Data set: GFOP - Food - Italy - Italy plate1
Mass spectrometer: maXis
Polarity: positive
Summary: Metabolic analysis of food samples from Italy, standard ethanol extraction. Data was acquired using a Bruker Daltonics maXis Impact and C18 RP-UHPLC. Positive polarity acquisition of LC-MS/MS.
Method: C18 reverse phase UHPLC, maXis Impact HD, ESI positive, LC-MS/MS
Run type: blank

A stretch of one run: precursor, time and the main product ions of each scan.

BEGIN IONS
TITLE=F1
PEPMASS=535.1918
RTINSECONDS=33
120.081 999
121.082 101
146.059 844
147.064 104
149.058 101
166.085 981
167.088 68
190.050 279
208.063 70
222.041 44
240.051 49
369.109 77
387.121 40
END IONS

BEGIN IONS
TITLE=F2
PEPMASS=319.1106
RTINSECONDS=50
110.072 30
239.136 23
256.126 21
271.119 381
272.123 77
319.110 999
END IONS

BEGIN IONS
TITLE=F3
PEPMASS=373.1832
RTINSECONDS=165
203.054 103
371.165 74
373.184 999
END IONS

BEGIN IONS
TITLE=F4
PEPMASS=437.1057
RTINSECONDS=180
108.044 110
124.087 208
156.011 314
186.034 98
204.043 328
279.092 556
280.093 96
298.062 72
317.041 96
335.049 342
336.052 43
353.060 315
354.070 44
371.070 999
372.071 142
373.068 80
375.061 42
392.148 43
END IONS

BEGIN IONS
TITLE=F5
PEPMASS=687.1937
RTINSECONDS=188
185.043 170
247.057 157
279.093 62
301.072 632
302.076 112
303.070 45
409.111 999
409.184 119
410.111 152
411.116 50
411.162 83
411.193 63
END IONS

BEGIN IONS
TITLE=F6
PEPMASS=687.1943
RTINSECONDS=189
247.057 50
279.088 65
301.071 302
303.070 43
409.115 222
409.182 999
410.112 46
410.187 203
411.164 293
412.169 80
END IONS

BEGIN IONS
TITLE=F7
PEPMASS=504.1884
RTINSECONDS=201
226.105 189
299.101 66
301.073 999
302.075 159
303.070 45
END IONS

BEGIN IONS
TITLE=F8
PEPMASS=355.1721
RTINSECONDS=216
129.103 104
130.999 117
187.029 81
205.037 159
353.166 55
355.172 999
END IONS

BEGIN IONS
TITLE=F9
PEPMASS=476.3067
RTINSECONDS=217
120.080 773
121.083 69
156.011 63
166.086 253
192.102 999
193.105 131
220.096 59
238.107 574
239.110 91
260.111 49
303.077 137
304.084 62
459.090 74
END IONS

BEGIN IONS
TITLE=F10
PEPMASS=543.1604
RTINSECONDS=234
146.059 999
147.062 104
174.055 424
175.057 60
192.065 200
END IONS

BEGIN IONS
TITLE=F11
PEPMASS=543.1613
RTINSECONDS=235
145.085 119
146.060 999
147.063 91
174.054 267
175.058 68
192.065 132
END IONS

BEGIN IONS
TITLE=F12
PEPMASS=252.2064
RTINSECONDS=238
95.061 73
110.071 371
122.035 103
122.071 58
136.111 59
137.059 999
138.063 73
152.079 40
156.077 200
164.080 63
210.089 56
END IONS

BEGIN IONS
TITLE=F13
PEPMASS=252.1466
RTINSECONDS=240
110.071 460
122.036 120
122.071 55
137.059 999
138.062 83
156.076 167
164.081 51
END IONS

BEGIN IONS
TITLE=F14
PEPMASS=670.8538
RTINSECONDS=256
110.069 115
136.075 195
173.128 551
201.122 999
202.125 97
217.133 138
255.167 112
270.118 379
300.192 427
337.225 126
365.215 133
415.175 102
439.724 91
480.259 113
502.278 167
521.262 111
634.332 627
635.336 166
END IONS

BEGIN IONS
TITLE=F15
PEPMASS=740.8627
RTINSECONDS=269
167.080 81
175.036 64
185.092 140
207.064 345
208.069 83
217.133 267
226.154 187
233.095 190
245.128 115
261.090 106
263.139 999
264.141 159
326.172 66
389.217 104
610.822 79
611.323 77
714.382 126
715.385 77
END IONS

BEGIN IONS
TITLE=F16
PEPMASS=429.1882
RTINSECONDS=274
167.072 42
184.073 127
207.111 92
271.059 79
427.229 43
429.187 999
END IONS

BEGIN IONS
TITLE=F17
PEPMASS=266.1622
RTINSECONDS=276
110.071 386
122.036 66
122.070 40
137.059 999
138.062 90
156.076 185
164.080 65
210.087 45
END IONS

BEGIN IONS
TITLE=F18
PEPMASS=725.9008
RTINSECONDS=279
169.132 95
185.092 79
197.129 157
245.112 999
246.119 100
296.198 215
342.183 117
347.186 78
395.265 116
409.209 76
427.269 92
455.266 152
508.290 78
525.306 108
583.325 276
584.327 97
606.360 103
624.371 187
END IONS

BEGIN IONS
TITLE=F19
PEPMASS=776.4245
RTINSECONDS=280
197.132 75
230.110 120
245.115 770
246.118 102
296.199 144
331.160 84
342.180 181
399.178 999
400.183 238
427.168 134
430.234 66
455.260 106
583.323 275
585.326 71
626.351 160
707.405 108
725.420 144
726.426 84
END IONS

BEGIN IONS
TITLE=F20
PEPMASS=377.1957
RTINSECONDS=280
131.049 130
137.059 999
138.064 111
157.099 41
163.076 308
177.088 55
202.108 41
217.124 100
END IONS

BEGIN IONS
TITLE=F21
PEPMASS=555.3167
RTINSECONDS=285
86.096 195
136.075 817
193.096 999
194.100 173
215.138 118
221.091 326
240.098 89
243.132 127
253.165 71
258.106 155
271.178 133
288.202 220
334.177 101
371.192 143
401.287 160
402.286 75
514.372 198
555.319 116
END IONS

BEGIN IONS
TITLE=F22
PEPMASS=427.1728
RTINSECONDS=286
122.071 53
123.078 46
124.087 57
167.072 54
168.079 118
170.097 43
196.075 77
199.064 47
204.042 119
207.109 47
210.090 78
233.078 57
242.081 74
243.090 47
247.095 180
397.136 202
425.262 62
427.173 999
END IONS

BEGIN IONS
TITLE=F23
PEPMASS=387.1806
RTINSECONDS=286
70.065 43
120.081 115
137.059 166
147.080 124
167.071 64
169.134 44
171.148 93
175.075 227
192.075 77
193.086 109
199.143 156
207.101 999
208.105 99
298.212 45
END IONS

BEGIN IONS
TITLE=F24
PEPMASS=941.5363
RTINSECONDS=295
136.075 515
169.133 228
181.097 312
197.127 160
211.142 165
231.169 181
275.099 203
292.128 999
293.131 162
421.171 870
441.308 321
617.291 179
730.376 243
730.949 225
731.459 219
825.955 171
826.454 176
941.536 954
END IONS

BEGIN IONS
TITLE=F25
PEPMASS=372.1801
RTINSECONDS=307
123.043 999
124.046 70
131.049 140
137.058 413
145.029 108
145.065 54
149.059 443
161.058 49
163.076 151
177.055 183
179.069 63
203.105 91
END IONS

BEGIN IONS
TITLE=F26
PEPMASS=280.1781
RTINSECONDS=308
110.071 400
122.036 78
122.071 52
137.059 999
138.063 104
156.076 223
164.082 55
210.086 51
END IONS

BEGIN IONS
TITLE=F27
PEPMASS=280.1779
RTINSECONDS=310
110.071 405
122.036 90
122.070 56
124.087 54
137.059 999
138.062 84
156.076 192
164.081 57
END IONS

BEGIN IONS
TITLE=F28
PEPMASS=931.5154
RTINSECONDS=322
136.074 660
143.116 981
169.132 538
171.112 394
197.128 412
211.145 360
231.169 999
233.128 525
245.114 360
261.124 450
613.805 436
649.323 638
649.823 501
722.857 590
723.358 391
734.378 369
779.401 480
779.899 416
END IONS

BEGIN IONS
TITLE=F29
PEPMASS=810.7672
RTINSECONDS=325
70.065 43
143.119 46
198.125 43
217.131 57
226.117 160
245.112 999
246.117 118
355.162 153
356.165 63
454.230 75
489.229 53
801.424 52
END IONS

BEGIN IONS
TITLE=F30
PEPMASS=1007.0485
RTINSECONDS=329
201.123 220
226.117 199
227.101 656
300.191 485
326.170 428
340.161 408
342.181 183
453.247 348
455.264 266
463.253 249
475.221 999
476.226 251
583.323 686
584.325 190
638.350 289
809.414 181
908.486 233
933.533 190
END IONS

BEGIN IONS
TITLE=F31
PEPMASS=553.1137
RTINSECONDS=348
133.061 32
135.046 31
179.071 31
259.167 45
261.180 36
317.170 114
377.066 46
511.102 41
551.334 49
553.112 999
END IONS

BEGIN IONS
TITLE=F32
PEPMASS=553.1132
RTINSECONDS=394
124.086 215
137.059 130
176.143 853
177.146 79
186.032 102
192.138 315
193.085 92
204.043 296
212.083 84
240.105 657
297.207 112
298.143 187
361.169 883
362.172 124
368.221 131
384.216 121
432.185 94
553.113 999
END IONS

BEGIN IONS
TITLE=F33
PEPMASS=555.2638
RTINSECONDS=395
124.086 282
137.059 180
176.143 999
177.146 134
186.032 116
192.138 506
193.086 103
204.043 384
212.083 122
240.105 790
241.108 114
297.207 146
298.143 218
361.169 979
362.172 218
368.222 135
384.217 135
555.264 631
END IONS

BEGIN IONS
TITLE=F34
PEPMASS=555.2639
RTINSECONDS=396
124.086 289
137.059 233
176.143 999
177.146 133
186.033 108
192.138 565
193.086 100
204.043 408
212.083 125
240.105 773
241.107 121
297.207 156
298.143 208
361.169 934
362.172 200
368.222 120
384.217 113
555.263 459
END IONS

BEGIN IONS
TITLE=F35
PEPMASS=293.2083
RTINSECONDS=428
99.080 80
117.034 146
137.059 290
141.090 143
143.049 239
145.028 715
146.029 68
149.061 107
157.066 67
171.043 56
175.076 89
177.054 999
178.057 108
203.069 133
241.121 127
242.125 60
273.149 123
291.159 209
END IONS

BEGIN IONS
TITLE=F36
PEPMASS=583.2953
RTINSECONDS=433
124.086 229
137.059 145
186.032 68
193.085 78
204.043 328
204.174 907
205.178 136
212.083 83
220.169 392
268.136 696
269.139 90
298.144 171
325.238 106
389.200 999
390.203 238
396.254 106
412.249 102
583.295 585
END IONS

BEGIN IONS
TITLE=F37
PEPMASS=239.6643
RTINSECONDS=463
129.057 159
137.048 110
143.072 322
151.088 205
165.104 146
167.073 245
168.080 97
173.072 101
174.079 223
181.087 267
182.088 280
189.098 239
190.103 102
196.104 312
203.113 206
204.119 999
218.134 970
230.096 103
END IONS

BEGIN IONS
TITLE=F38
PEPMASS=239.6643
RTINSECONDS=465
129.057 143
137.046 111
137.072 90
143.073 322
151.088 231
157.089 101
165.104 130
167.073 260
174.080 223
175.084 111
181.088 280
182.090 255
189.098 269
190.103 130
196.104 314
203.113 211
204.119 999
218.134 891
END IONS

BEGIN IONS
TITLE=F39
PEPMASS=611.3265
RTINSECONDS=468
124.086 190
137.059 130
186.034 57
193.085 64
204.043 251
232.206 713
233.209 128
248.201 297
296.168 545
297.171 106
298.145 129
353.270 98
417.232 999
418.235 274
419.232 71
424.285 79
440.280 72
611.326 557
END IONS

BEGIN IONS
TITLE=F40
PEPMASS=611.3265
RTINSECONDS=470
124.087 262
137.059 198
193.086 74
204.042 320
232.205 787
233.210 121
248.200 267
249.203 67
296.168 696
297.170 109
298.142 204
353.269 124
417.233 999
418.236 288
419.231 107
424.285 58
609.382 78
611.327 639
END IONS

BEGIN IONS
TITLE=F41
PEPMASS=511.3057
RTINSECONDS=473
104.107 86
125.000 46
131.050 49
137.059 999
138.062 122
163.076 260
177.092 142
184.073 170
217.124 97
508.378 67
509.327 48
509.374 58
END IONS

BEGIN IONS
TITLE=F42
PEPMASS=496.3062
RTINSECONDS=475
120.080 42
137.059 999
138.062 81
160.112 99
206.117 224
314.247 55
342.169 132
360.252 144
361.257 41
450.303 121
451.306 46
496.306 293
END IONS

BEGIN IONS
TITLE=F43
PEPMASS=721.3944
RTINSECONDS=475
149.132 44
187.073 63
195.064 45
231.064 999
232.070 133
277.253 120
381.135 75
399.145 117
498.185 72
499.191 60
END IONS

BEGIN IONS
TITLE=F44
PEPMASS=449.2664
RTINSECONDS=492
93.071 45
107.083 66
119.049 84
123.043 193
136.074 788
137.059 40
137.076 98
147.041 43
149.130 52
165.054 626
166.059 62
182.081 371
183.085 85
229.120 39
281.114 117
449.267 999
END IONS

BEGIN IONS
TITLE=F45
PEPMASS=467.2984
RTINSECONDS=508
81.069 27
183.177 61
184.948 56
227.088 587
228.093 54
241.216 562
242.220 71
245.148 34
267.118 75
465.285 27
465.323 86
467.300 999
END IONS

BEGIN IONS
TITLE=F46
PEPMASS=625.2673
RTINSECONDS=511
477.989 53
538.257 44
540.006 122
558.015 50
622.029 999
623.032 261
625.267 76
END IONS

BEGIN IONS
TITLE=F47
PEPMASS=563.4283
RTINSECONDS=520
281.287 27
282.278 194
299.304 37
309.329 38
310.312 232
311.311 22
327.336 75
506.362 34
560.419 52
561.394 48
561.472 22
563.429 999
END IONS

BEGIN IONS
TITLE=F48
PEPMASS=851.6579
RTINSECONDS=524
184.069 58
379.282 96
493.331 108
495.341 62
563.418 61
848.534 137
849.041 130
849.635 161
850.039 48
851.661 999
END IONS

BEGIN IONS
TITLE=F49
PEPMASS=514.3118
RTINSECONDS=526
286.252 187
514.314 999
END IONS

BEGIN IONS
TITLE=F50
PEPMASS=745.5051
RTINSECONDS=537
89.059 8
184.073 108
185.077 8
310.283 18
310.309 15
311.290 7
395.292 7
601.524 20
602.522 13
603.529 32
604.542 14
605.553 52
606.557 18
745.508 999
END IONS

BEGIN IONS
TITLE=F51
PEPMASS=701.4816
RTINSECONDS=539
184.072 43
310.283 11
311.282 8
365.298 8
699.384 11
699.465 8
701.481 999
END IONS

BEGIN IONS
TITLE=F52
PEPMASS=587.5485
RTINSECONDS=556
558.010 49
587.549 999
END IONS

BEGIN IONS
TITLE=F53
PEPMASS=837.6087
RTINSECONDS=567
184.072 54
327.253 46
423.308 237
424.314 141
437.289 999
438.292 220
439.295 65
END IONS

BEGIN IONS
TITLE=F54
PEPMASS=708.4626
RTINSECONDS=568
166.089 38
184.072 52
705.485 28
708.462 999
END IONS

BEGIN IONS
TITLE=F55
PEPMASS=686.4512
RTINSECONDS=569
144.078 28
686.452 999
END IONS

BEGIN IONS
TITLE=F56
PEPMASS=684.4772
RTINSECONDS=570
144.077 999
END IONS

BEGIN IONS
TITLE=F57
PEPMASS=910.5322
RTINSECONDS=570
104.107 64
303.986 59
305.981 999
306.981 177
307.977 41
605.548 46
910.525 582
END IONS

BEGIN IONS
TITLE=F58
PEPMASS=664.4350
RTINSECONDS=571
133.087 30
184.074 34
188.104 36
664.436 999
END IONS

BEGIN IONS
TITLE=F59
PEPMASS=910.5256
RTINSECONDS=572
303.984 53
305.981 999
306.982 179
908.521 52
910.522 481
END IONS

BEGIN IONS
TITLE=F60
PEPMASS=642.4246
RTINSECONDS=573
177.111 50
642.425 999
END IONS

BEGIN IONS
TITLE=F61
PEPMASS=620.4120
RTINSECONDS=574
289.944 55
331.954 89
351.961 79
373.966 53
393.970 170
395.967 43
413.977 136
415.972 111
455.988 172
475.994 223
477.991 388
540.006 999
541.006 122
558.015 318
559.024 40
620.411 404
END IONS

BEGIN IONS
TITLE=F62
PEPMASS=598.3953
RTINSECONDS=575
133.087 27
598.398 999
END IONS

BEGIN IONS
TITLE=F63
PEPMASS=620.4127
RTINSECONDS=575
221.153 41
289.944 51
331.954 72
333.949 46
351.958 62
393.971 182
411.980 41
413.977 106
415.971 118
455.987 172
457.979 58
475.993 187
477.989 395
478.984 44
540.005 999
541.006 107
558.016 321
620.411 117
END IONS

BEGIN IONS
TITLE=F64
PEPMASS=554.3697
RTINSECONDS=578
133.087 32
550.634 37
551.631 202
552.640 77
554.372 999
END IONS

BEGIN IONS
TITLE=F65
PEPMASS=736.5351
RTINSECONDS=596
184.071 30
304.263 40
306.277 20
335.257 22
465.320 25
736.537 999
END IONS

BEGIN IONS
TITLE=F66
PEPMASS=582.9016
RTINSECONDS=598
582.403 999
582.487 44
582.904 797
END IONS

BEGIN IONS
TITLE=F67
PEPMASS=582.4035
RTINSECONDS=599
558.010 59
582.405 999
END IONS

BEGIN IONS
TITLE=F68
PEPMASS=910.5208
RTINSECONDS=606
303.989 57
305.980 999
306.982 190
491.329 41
910.525 374
END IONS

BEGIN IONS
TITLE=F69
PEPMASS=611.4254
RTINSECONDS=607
81.071 54
123.118 42
259.197 49
283.263 48
287.232 41
335.260 66
595.473 66
609.342 146
611.424 999
END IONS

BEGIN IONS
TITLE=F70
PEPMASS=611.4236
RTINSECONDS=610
133.098 28
161.131 27
259.209 25
337.272 32
609.334 42
611.423 999
END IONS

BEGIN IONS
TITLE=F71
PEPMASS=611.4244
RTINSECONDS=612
609.344 83
611.424 999
END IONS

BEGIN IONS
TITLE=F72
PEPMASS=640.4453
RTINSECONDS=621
115.114 20
168.035 23
173.079 23
311.296 21
493.349 63
640.445 999
END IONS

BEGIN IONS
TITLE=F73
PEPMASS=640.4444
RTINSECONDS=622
493.355 49
640.445 999
END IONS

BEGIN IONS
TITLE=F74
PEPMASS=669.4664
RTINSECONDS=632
505.394 29
531.400 32
669.465 999
END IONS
